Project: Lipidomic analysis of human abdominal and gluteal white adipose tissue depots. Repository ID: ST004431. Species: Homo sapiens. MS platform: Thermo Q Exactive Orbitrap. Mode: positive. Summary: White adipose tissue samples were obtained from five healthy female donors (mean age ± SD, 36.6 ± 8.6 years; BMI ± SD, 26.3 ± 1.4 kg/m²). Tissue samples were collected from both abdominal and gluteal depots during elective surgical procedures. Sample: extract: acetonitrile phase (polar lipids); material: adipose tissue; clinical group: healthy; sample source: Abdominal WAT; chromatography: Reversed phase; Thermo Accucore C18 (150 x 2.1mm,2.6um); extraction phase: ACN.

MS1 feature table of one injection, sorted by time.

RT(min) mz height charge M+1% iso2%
10.09 814.5588 2.9e6 1 47 15
10.09 836.5424 6.2e5 1 52 -
10.09 762.5048 5.2e5 - - -
10.09 690.5074 5.1e5 - - -
10.18 717.5910 6.6e5 1 43 -
10.32 810.6002 5.0e6 1 49 15
10.32 742.5394 2.0e6 1 45 -
10.32 774.5441 6.3e5 1 40 -
10.36 792.5900 8.0e6 1 49 -
10.36 716.5234 4.5e6 1 39 11
10.36 748.5290 2.8e6 1 49 -
10.36 814.5714 1.1e6 1 50 -
10.36 509.5046 7.2e5 1 31 -
10.36 738.5058 6.1e5 1 50 -
10.36 832.5832 5.7e5 1 42 -
10.41 753.6144 1.0e8 1 45 11
10.41 766.5744 3.1e7 1 49 -
10.41 775.5951 1.3e7 1 45 12
10.41 752.6084 6.5e6 - - -
10.41 705.5912 4.8e6 1 42 10
10.41 788.5563 4.4e6 1 46 -
10.41 843.5828 1.6e6 1 47 12
10.41 774.5897 1.1e6 - - -
10.41 727.5727 6.5e5 1 43 -
10.45 690.5438 2.4e6 1 47 -
10.45 429.3731 1.3e6 1 36 -
10.45 768.5511 7.0e5 1 48 -
10.45 840.5749 5.5e5 1 52 31
10.50 746.5707 7.4e6 1 47 11
10.50 716.5596 4.4e6 1 48 -
10.50 720.5546 3.8e6 1 42 11
10.50 796.5844 1.1e6 1 52 -
10.54 490.4261 2.0e6 1 29 6
10.54 518.4574 8.0e5 1 34 -
10.54 473.3994 5.0e5 1 27 -
10.59 794.6053 4.8e6 1 52 -
10.59 717.5915 1.6e6 1 46 -
10.59 766.5393 1.1e6 1 50 -
10.59 816.5855 5.3e5 1 47 -
10.68 774.2531 1.0e6 1 72 56
10.68 711.5666 7.5e5 1 43 -
10.73 742.5751 5.3e7 1 47 -
10.73 768.5900 1.8e7 1 48 -
10.73 750.5437 8.2e6 1 46 14
10.73 764.5561 4.8e6 1 47 -
10.73 577.4445 1.9e6 1 36 -
10.73 772.5272 1.0e6 1 43 -
10.73 692.5593 7.3e5 1 41 13
10.73 600.5207 6.0e5 1 38 -
10.77 663.4547 1.2e8 1 47 11
10.77 680.4810 8.5e7 1 47 11
10.77 708.5121 5.3e7 1 48 12
10.77 685.4360 4.5e7 1 45 11
10.77 724.5284 2.8e7 1 45 -
10.77 790.5595 1.4e7 1 45 11
10.77 701.4101 1.3e7 1 46 14
10.77 694.4964 7.7e6 1 48 13
10.77 772.5847 4.2e6 1 53 -
10.77 723.5100 3.5e6 - - -
10.77 746.5105 3.5e6 1 46 -
10.77 812.5418 2.6e6 1 48 15
10.77 726.4628 2.3e6 1 46 15
10.77 572.4891 2.0e6 1 39 7
10.77 722.5308 1.5e6 - - -
10.77 718.5728 1.3e6 1 48 11
10.77 768.4937 1.3e6 1 46 16
10.77 736.5439 9.3e5 1 50 -
10.77 721.5075 7.6e5 - - -
10.77 731.4925 5.1e5 1 54 -
10.82 610.1850 6.4e6 1 53 38
10.82 780.5904 1.1e6 1 45 -
10.82 834.5236 1.0e6 1 68 30
10.82 674.5127 8.9e5 1 49 -
10.86 834.6012 2.0e6 1 50 -
10.91 770.6047 7.6e6 1 48 9
11.04 700.5283 1.7e7 1 43 11
11.04 744.5906 1.7e7 1 46 11
11.04 722.5097 2.8e6 - - -
11.08 756.5910 2.2e6 1 45 -
11.08 798.5978 6.0e5 1 52 -
11.13 738.5441 1.8e6 1 51 -
11.13 792.5539 1.1e6 1 43 -
11.13 795.5729 8.3e5 2 104 -
11.13 730.5747 5.4e5 1 47 -
11.13 550.2179 5.3e5 - - -
11.17 760.5862 2.7e8 1 47 13
11.17 782.5669 3.9e7 1 47 -
11.17 850.5545 5.1e6 1 51 11
11.17 783.0686 2.3e6 1 26 14
11.17 798.5406 1.9e6 1 51 21
11.17 796.6199 1.3e6 1 46 -
11.17 867.5454 1.2e6 1 45 -
11.17 771.5750 1.0e6 2 83 -
11.17 918.5425 7.7e5 1 59 -
11.17 840.5257 6.8e5 1 51 44
11.22 810.6010 3.5e7 1 50 16
11.22 832.5830 4.8e6 1 49 -
11.22 807.5750 6.9e5 2 94 -
11.22 900.5717 5.5e5 1 53 -
11.22 824.5362 5.1e5 1 43 -
11.27 734.5709 3.1e7 1 46 11
11.27 537.3957 1.1e7 1 32 4
11.27 532.4404 6.0e6 1 34 3
11.27 756.5529 3.6e6 1 50 -
11.27 515.4137 2.2e6 - - -
11.27 560.4717 2.0e6 1 38 -
11.27 553.3699 1.6e6 1 34 10
11.27 836.6164 1.5e6 1 64 14
11.27 753.5633 5.3e5 - - -
11.35 731.6075 7.9e6 1 45 11
11.35 726.5445 5.4e6 1 46 12
11.35 560.5021 1.4e6 1 39 -
11.35 538.5202 1.4e6 1 38 -
11.35 748.5264 9.3e5 1 40 -
11.35 520.5095 5.7e5 1 34 -
11.40 744.5550 2.6e6 1 50 -
11.40 753.5887 6.5e5 1 54 -
11.45 746.5696 1.5e6 1 45 -
11.45 714.5449 1.0e6 1 58 -
11.49 786.6015 1.5e8 1 49 14
11.49 718.5391 7.3e6 1 44 11
11.49 757.6234 1.7e6 1 42 13
11.49 738.5439 1.6e6 1 46 -
11.49 740.5218 1.3e6 1 35 -
11.49 824.5574 1.1e6 1 59 20
11.49 795.5728 7.0e5 2 74 -
11.49 944.5591 5.0e5 1 51 -
11.53 808.5823 2.3e7 1 49 -
11.53 768.5553 1.7e7 1 47 14
11.53 876.5700 2.6e6 1 52 14
11.53 790.5340 2.5e6 1 43 -
11.53 786.6773 1.1e6 1 41 -
11.53 786.5414 9.7e5 - - -
11.53 812.5171 9.4e5 1 41 -
11.53 809.0832 9.0e5 1 20 -
11.53 893.5623 6.1e5 1 51 -
11.53 794.5683 6.0e5 - - -
11.58 748.5862 2.5e6 1 46 12
11.71 752.5602 1.7e6 1 46 -
11.76 714.5446 7.6e5 1 52 -
11.80 744.5557 8.5e6 1 48 -
11.80 776.5596 1.5e6 1 52 -
11.80 766.5365 1.4e6 1 47 -
11.80 848.2725 7.1e5 1 83 67
11.80 788.5194 5.6e5 1 46 -
11.85 812.6168 1.1e7 1 49 14
11.85 834.5983 9.6e5 1 55 -
11.89 766.5732 2.0e6 1 47 -
11.94 744.5910 2.0e7 1 47 -
11.94 684.2041 1.0e7 1 66 47
11.94 537.5364 8.9e6 1 37 7
11.94 559.5183 5.4e6 1 39 8
11.94 794.6064 3.4e6 1 51 -
11.94 582.5942 1.6e6 1 38 9
11.98 774.6012 3.6e6 1 49 12
12.02 718.5758 4.1e6 1 45 -
12.07 772.6203 2.5e6 1 46 -
12.11 770.5707 1.7e6 1 45 -
12.11 740.5592 5.2e5 1 48 -
12.20 752.5600 1.9e7 1 48 12
12.20 702.5444 9.3e6 1 42 10
12.20 770.6065 7.9e6 1 48 -
12.20 746.6062 7.7e6 1 45 10
12.20 774.5420 3.4e6 1 47 13
12.20 679.4321 2.1e6 1 48 13
12.20 724.5265 1.6e6 1 47 10
12.20 792.5884 1.0e6 1 52 -
12.20 589.4813 8.3e5 1 43 -
12.20 724.4903 8.3e5 1 53 -
12.20 717.3877 7.3e5 1 49 -
12.20 838.6331 6.3e5 1 53 13
12.20 745.6240 5.5e5 - - -
12.25 796.6218 1.5e6 1 47 -
12.25 778.5754 1.4e6 1 50 18
12.25 796.5237 1.3e6 1 49 16
12.25 800.6168 5.7e5 1 47 16
12.25 563.4657 5.4e5 - - -
12.29 758.6069 5.8e5 1 52 -
12.34 720.5915 1.4e6 1 45 13
12.38 636.5578 5.3e5 1 45 19
12.47 615.4974 1.0e6 1 39 -
12.47 610.5421 8.8e5 1 38 -
12.52 728.5605 1.1e7 1 47 11
12.52 624.2376 7.0e6 1 61 40
12.52 750.5424 2.3e6 1 44 -
12.52 772.5223 9.8e5 1 47 -
12.61 811.6692 3.5e6 1 52 15
12.61 716.5604 5.1e5 - - -
12.70 788.6177 5.7e7 1 50 13
12.70 810.5993 5.1e6 1 50 -
12.70 878.5872 6.5e5 1 54 17
12.79 814.6331 1.1e6 1 49 17
12.83 754.5763 3.0e6 1 46 13
12.83 762.6018 2.7e6 1 46 12
12.83 776.5578 5.7e5 1 46 -
12.97 746.5716 6.4e6 1 46 12
12.97 759.6393 5.8e6 1 46 11
12.97 768.5534 1.2e6 1 44 -
12.97 781.6215 6.0e5 1 50 -
12.97 790.5349 5.6e5 1 44 -
